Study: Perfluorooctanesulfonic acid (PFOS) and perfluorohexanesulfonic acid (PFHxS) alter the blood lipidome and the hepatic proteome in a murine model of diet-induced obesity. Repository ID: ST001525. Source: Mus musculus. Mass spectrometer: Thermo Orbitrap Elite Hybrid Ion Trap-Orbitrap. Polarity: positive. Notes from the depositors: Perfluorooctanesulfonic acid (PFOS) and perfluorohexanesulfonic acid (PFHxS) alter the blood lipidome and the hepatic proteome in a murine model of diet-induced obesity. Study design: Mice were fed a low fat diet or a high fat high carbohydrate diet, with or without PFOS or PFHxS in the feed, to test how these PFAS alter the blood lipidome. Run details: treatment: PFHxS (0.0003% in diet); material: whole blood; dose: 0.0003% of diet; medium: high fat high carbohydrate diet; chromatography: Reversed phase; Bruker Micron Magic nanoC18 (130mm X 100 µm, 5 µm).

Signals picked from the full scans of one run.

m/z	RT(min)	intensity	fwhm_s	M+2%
350.987	18.90	8.1e2	29	-
469.081	18.90	7.8e2	38	-
407.189	18.90	6.7e2	9	-
608.210	18.90	6.6e2	15	-
371.315	18.95	1.8e3	25	-
400.202	18.95	1.5e3	82	-
582.103	18.95	7.6e2	32	-
433.204	18.95	7.2e2	11	-
597.152	18.95	6.9e2	45	-
434.882	18.97	2.7e3	16	-
452.870	18.97	1.7e3	16	-
450.873	18.97	1.2e3	12	-
436.879	18.97	1.0e3	12	-
431.892	18.97	9.9e2	15	-
433.889	18.97	6.7e2	24	-
430.888	19.08	7.5e3	16	-
432.885	19.08	6.1e3	16	-
428.891	19.08	3.8e3	18	-
454.867	19.08	2.0e3	6	-
392.288	19.11	1.3e3	50	-
355.173	19.13	9.2e2	71	-
746.827	19.21	9.5e2	28	-
472.275	19.23	3.2e3	13	-
610.852	19.23	9.3e2	99	-
477.231	19.25	8.2e3	13	-
455.249	19.25	4.4e3	14	-
666.850	19.25	1.1e3	54	-
490.878	19.25	7.9e2	19	-
768.845	19.28	1.6e3	22	-
616.844	19.28	1.2e3	34	-
571.864	19.28	8.9e2	38	-
633.873	19.28	8.2e2	16	-
904.820	19.28	6.6e2	79	-
882.802	19.28	6.6e2	17	-
581.873	19.30	3.6e3	43	17
818.826	19.30	1.6e3	25	-
474.913	19.30	1.6e3	32	-
575.856	19.30	8.5e2	19	-
711.831	19.30	7.4e2	28	-
983.780	19.30	6.7e2	22	-
898.803	19.30	6.5e2	15	-
733.848	19.32	5.7e3	16	21
496.895	19.32	2.8e3	34	23
689.885	19.32	1.7e3	14	-
970.801	19.32	1.5e3	17	-
452.931	19.32	1.1e3	26	-
926.837	19.32	1.0e3	16	-
875.780	19.32	6.5e2	14	-
711.866	19.35	3.2e3	20	29
717.848	19.35	1.5e3	53	-
727.831	19.35	1.2e3	19	-
623.195	19.35	6.8e2	33	-
705.850	19.35	6.6e2	11	-
626.853	19.38	1.3e3	25	-
853.823	19.38	1.1e3	41	-
762.828	19.38	1.1e3	32	-
948.820	19.38	9.5e2	12	-
869.823	19.38	7.9e2	20	-
437.236	19.41	6.0e3	10	-
432.280	19.41	5.7e3	10	-
415.254	19.41	5.4e3	10	-
632.870	19.41	2.7e3	60	-
971.804	19.41	7.2e2	21	-
525.875	19.45	1.1e3	85	-
377.145	19.45	1.1e3	13	-
399.127	19.45	8.2e2	5	-
989.798	19.45	7.1e2	31	-
638.827	19.57	1.2e3	32	-
633.873	19.67	6.5e2	29	-
446.260	19.78	7.3e2	8	-
565.872	19.78	6.9e2	74	-
613.852	19.80	9.8e2	34	-
455.249	19.82	7.7e2	18	-
430.888	19.85	1.1e4	14	93
428.891	19.85	5.7e3	14	-
434.882	19.85	4.1e3	14	-
452.870	19.85	2.6e3	14	-
454.867	19.85	1.7e3	15	-
450.873	19.85	1.2e3	22	-
436.879	19.85	1.1e3	16	-
689.834	19.85	9.8e2	94	-
797.825	19.85	9.8e2	72	-
473.236	19.88	2.6e3	94	-
456.864	19.88	8.0e2	19	-
472.275	19.88	7.4e2	8	-
477.231	19.91	1.4e3	21	-
882.803	19.91	7.0e2	30	-
531.892	19.93	2.0e3	106	-
655.122	19.97	7.2e2	18	-
480.895	20.00	1.4e3	103	-
616.869	20.02	1.6e3	70	-
667.866	20.02	1.3e3	104	-
661.850	20.02	1.3e3	91	-
888.819	20.02	9.0e2	41	-
495.883	20.02	7.2e2	26	-
376.899	20.02	6.9e2	38	-
521.257	20.04	1.3e4	14	5
499.275	20.04	1.1e4	14	4
516.302	20.04	9.8e3	15	-
723.804	20.04	7.0e2	22	-
